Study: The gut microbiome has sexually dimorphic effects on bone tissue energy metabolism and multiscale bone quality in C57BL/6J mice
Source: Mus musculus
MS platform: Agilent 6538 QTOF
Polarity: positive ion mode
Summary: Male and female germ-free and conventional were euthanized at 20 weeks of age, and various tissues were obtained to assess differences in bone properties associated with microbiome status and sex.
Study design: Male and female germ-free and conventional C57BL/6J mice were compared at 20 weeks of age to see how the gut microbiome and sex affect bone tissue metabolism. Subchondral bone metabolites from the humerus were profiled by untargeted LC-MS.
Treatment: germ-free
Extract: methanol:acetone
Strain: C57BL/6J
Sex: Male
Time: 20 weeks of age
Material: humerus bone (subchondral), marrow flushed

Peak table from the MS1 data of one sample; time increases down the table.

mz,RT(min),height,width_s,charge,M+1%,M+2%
126.965,14.88,2.0e3,18,-,-,-
215.083,14.88,1.3e3,8,-,-,-
112.987,14.88,8.5e2,10,-,-,-
108.957,14.90,2.2e3,15,-,-,-
139.104,14.90,1.3e3,12,-,-,-
414.266,14.90,1.1e3,16,-,-,-
150.123,14.92,2.1e3,113,-,-,-
141.957,14.92,2.0e3,22,-,-,-
245.095,14.92,1.3e3,71,-,-,-
324.886,14.92,1.0e3,12,-,-,-
256.902,14.95,1.3e3,14,-,-,-
126.062,14.95,1.1e3,27,-,-,-
110.941,14.97,1.7e3,16,-,-,-
110.067,14.97,1.5e3,29,-,-,-
168.951,14.97,1.2e3,23,-,-,-
120.952,14.97,1.1e3,16,-,-,-
262.918,14.99,1.4e3,22,-,-,-
162.123,14.99,1.1e3,11,-,-,-
276.886,14.99,9.4e2,10,-,-,-
109.099,15.02,1.4e3,19,-,-,-
240.953,15.02,1.3e3,37,-,-,-
269.129,15.02,1.1e3,25,-,-,-
130.155,15.04,1.9e3,53,-,-,-
132.099,15.04,1.6e3,40,-,-,-
295.188,15.04,1.4e3,10,-,-,-
158.972,15.04,1.3e3,11,-,-,-
160.180,15.06,1.3e3,10,-,-,-
134.940,15.06,1.2e3,48,-,-,-
102.937,15.06,1.1e3,35,-,-,-
102.007,15.06,6.9e2,14,-,-,-
123.962,15.08,2.9e3,86,-,-,-
100.932,15.08,2.0e3,18,-,-,-
111.940,15.08,1.5e3,16,-,-,-
1521.956,15.11,1.1e3,34,-,-,-
243.936,15.11,1.0e3,15,-,-,-
112.987,15.11,7.9e2,8,-,-,-
289.119,15.13,1.2e3,16,-,-,-
201.883,15.13,9.9e2,11,-,-,-
123.139,15.15,1.2e3,22,-,-,-
158.959,15.17,1.5e3,27,-,-,-
116.928,15.17,1.5e3,61,-,-,-
162.916,15.17,1.2e3,29,-,-,-
175.118,15.17,7.9e2,15,-,-,-
215.119,15.20,1.4e3,23,-,-,-
140.915,15.20,1.2e3,29,-,-,-
137.106,15.22,3.0e3,60,-,-,-
108.080,15.22,1.7e3,16,-,-,-
288.918,15.22,1.5e3,72,-,-,-
100.074,15.22,1.1e3,25,-,-,-
226.901,15.24,2.0e3,60,-,-,-
102.127,15.24,1.7e3,30,-,-,-
126.965,15.24,1.5e3,7,-,-,-
152.901,15.24,1.2e3,25,-,-,-
441.294,15.24,7.1e2,14,-,-,-
305.154,15.27,1.8e3,68,-,-,-
128.948,15.27,7.4e2,11,-,-,-
115.975,15.29,1.0e3,20,-,-,-
214.136,15.31,2.1e3,11,-,-,-
114.914,15.31,1.7e3,25,-,-,-
120.952,15.31,1.4e3,12,-,-,-
144.062,15.31,1.2e3,18,-,-,-
134.891,15.31,9.8e2,8,-,-,-
295.188,15.33,1.2e3,11,-,-,-
158.976,15.36,1.6e3,14,-,-,-
164.992,15.36,9.4e2,27,-,-,-
142.945,15.38,2.1e3,40,-,-,-
215.083,15.38,1.2e3,11,-,-,-
100.928,15.40,1.6e3,31,-,-,-
112.987,15.40,1.1e3,5,-,-,-
123.007,15.40,8.7e2,14,-,-,-
120.964,15.42,3.0e3,23,-,-,-
110.067,15.42,2.1e3,33,-,-,-
141.953,15.45,2.3e3,15,-,-,-
301.134,15.45,1.8e3,93,-,-,-
110.945,15.45,1.5e3,22,-,-,-
174.874,15.47,1.1e3,8,-,-,-
270.912,15.47,9.9e2,20,-,-,-
425.210,15.47,9.7e2,27,-,-,-
305.148,15.49,1.8e3,10,-,-,-
111.943,15.49,1.7e3,33,-,-,-
172.093,15.49,9.4e2,11,-,-,-
139.002,15.52,1.6e3,34,-,-,-
123.135,15.54,1.3e3,34,-,-,-
108.957,15.56,2.7e3,30,-,-,-
123.007,15.56,1.1e3,26,-,-,-
175.118,15.58,9.1e2,5,-,-,-
146.077,15.58,8.0e2,11,-,-,-
161.981,15.61,1.2e3,8,-,-,-
158.972,15.63,1.7e3,25,-,-,-
240.958,15.63,1.4e3,19,-,-,-
215.083,15.63,1.3e3,16,-,-,-
126.957,15.63,1.2e3,12,-,-,-
218.915,15.63,9.9e2,16,-,-,-
134.891,15.65,1.4e3,20,-,-,-
100.074,15.65,1.2e3,22,-,-,-
152.115,15.67,1.8e3,45,-,-,-
108.961,15.72,2.4e3,19,-,-,-
108.077,15.72,2.1e3,7,-,-,-
126.997,15.72,1.4e3,56,-,-,-
158.959,15.72,8.9e2,11,-,-,-
324.892,15.72,8.3e2,15,-,-,-
100.953,15.74,5.0e3,41,-,-,-
239.234,15.74,1.5e3,52,-,-,-
174.874,15.74,1.2e3,22,-,-,-
201.883,15.74,7.4e2,12,-,-,-
137.000,15.76,2.9e3,20,-,-,-
168.951,15.76,1.2e3,14,-,-,-
295.188,15.76,1.1e3,19,-,-,-
267.113,15.76,9.0e2,16,-,-,-
297.164,15.79,1.3e3,20,-,-,-
160.176,15.79,1.2e3,15,-,-,-
425.210,15.81,1.2e3,30,-,-,-
269.129,15.83,1.1e3,14,-,-,-
149.042,15.83,9.9e2,49,-,-,-
100.928,15.86,1.8e3,23,-,-,-
161.981,15.86,1.2e3,11,-,-,-
100.956,15.88,4.5e3,7,-,-,-
108.080,15.88,2.0e3,10,-,-,-
215.124,15.88,1.3e3,12,-,-,-
109.099,15.88,1.2e3,12,-,-,-
220.880,15.88,9.6e2,8,-,-,-
146.077,15.88,9.1e2,11,-,-,-
130.155,15.90,1.2e3,20,-,-,-
174.148,15.92,2.1e3,23,-,-,-
123.139,15.92,1.1e3,38,-,-,-
218.915,15.92,1.1e3,18,-,-,-
120.078,15.95,1.5e3,31,-,-,-
214.136,15.95,1.3e3,16,-,-,-
105.940,15.97,1.1e3,8,-,-,-
173.076,15.97,9.1e2,14,-,-,-
114.088,15.97,9.0e2,12,-,-,-
250.174,15.99,9.6e2,8,-,-,-
285.276,16.01,2.7e3,38,-,-,-
136.996,16.01,2.5e3,30,-,-,-
132.099,16.01,1.2e3,29,-,-,-
174.143,16.04,2.6e3,56,-,-,-
215.083,16.04,1.1e3,16,-,-,-
239.234,16.04,1.1e3,11,-,-,-
158.976,16.06,1.6e3,16,-,-,-
262.918,16.06,1.2e3,10,-,-,-
305.154,16.08,1.8e3,16,-,-,-
205.905,16.08,1.5e3,68,-,-,-
120.964,16.11,2.7e3,12,-,-,-
285.271,16.11,2.6e3,18,-,-,-
231.900,16.11,1.7e3,8,-,-,-
161.981,16.13,9.8e2,14,-,-,-
240.953,16.15,1.4e3,14,-,-,-
134.891,16.15,1.3e3,23,-,-,-
110.056,16.17,1.5e3,23,-,-,-
230.884,16.17,1.4e3,11,-,-,-
245.095,16.17,1.4e3,31,-,-,-
100.932,16.20,1.9e3,23,-,-,-
110.067,16.20,1.7e3,112,-,-,-
108.961,16.22,2.4e3,20,-,-,-
114.955,16.22,1.9e3,38,-,-,-
148.906,16.24,2.1e3,48,-,-,-
132.075,16.24,1.3e3,12,-,-,-
256.902,16.24,1.2e3,20,-,-,-
276.886,16.24,1.0e3,8,-,-,-
141.953,16.26,2.2e3,11,-,-,-
305.148,16.26,1.9e3,10,-,-,-
425.210,16.26,1.3e3,38,-,-,-
124.152,16.26,1.3e3,33,-,-,-
160.982,16.29,2.4e3,42,-,-,-
105.940,16.29,1.4e3,7,-,-,-
123.135,16.29,1.3e3,20,-,-,-
140.915,16.29,9.4e2,26,-,-,-
293.202,16.29,8.8e2,11,-,-,-
240.958,16.31,2.3e3,7,-,-,-
220.875,16.31,8.2e2,8,-,-,-
193.928,16.31,8.2e2,8,-,-,-
267.113,16.33,1.2e3,16,-,-,-
123.962,16.36,2.4e3,48,-,-,-
198.909,16.36,1.9e3,40,-,-,-
215.119,16.36,1.3e3,25,-,-,-
114.918,16.36,1.3e3,19,-,-,-
123.007,16.36,8.4e2,11,-,-,-
137.106,16.38,2.2e3,57,-,-,-
231.905,16.38,2.2e3,8,-,-,-
158.976,16.38,1.7e3,25,-,-,-
175.915,16.38,1.4e3,27,-,-,-
148.110,16.38,1.2e3,10,-,-,-
132.899,16.38,1.1e3,7,-,-,-
102.940,16.38,1.1e3,14,-,-,-
120.968,16.40,2.7e3,15,-,-,-
288.918,16.40,1.7e3,15,-,-,-
193.991,16.40,1.4e3,11,-,-,-
269.129,16.40,8.7e2,8,-,-,-
164.992,16.42,1.7e3,35,-,-,-
149.021,16.42,1.4e3,10,-,-,-
114.951,16.45,2.2e3,8,-,-,-
148.906,16.45,1.3e3,12,-,-,-
130.982,16.45,1.2e3,29,-,-,-
115.975,16.47,1.6e3,56,-,-,-
226.906,16.47,1.5e3,8,-,-,-
114.914,16.47,1.2e3,14,-,-,-
108.961,16.51,2.4e3,35,-,-,-
146.077,16.51,1.1e3,18,-,-,-
204.889,16.51,1.1e3,8,-,-,-
128.948,16.54,1.3e3,69,-,-,-
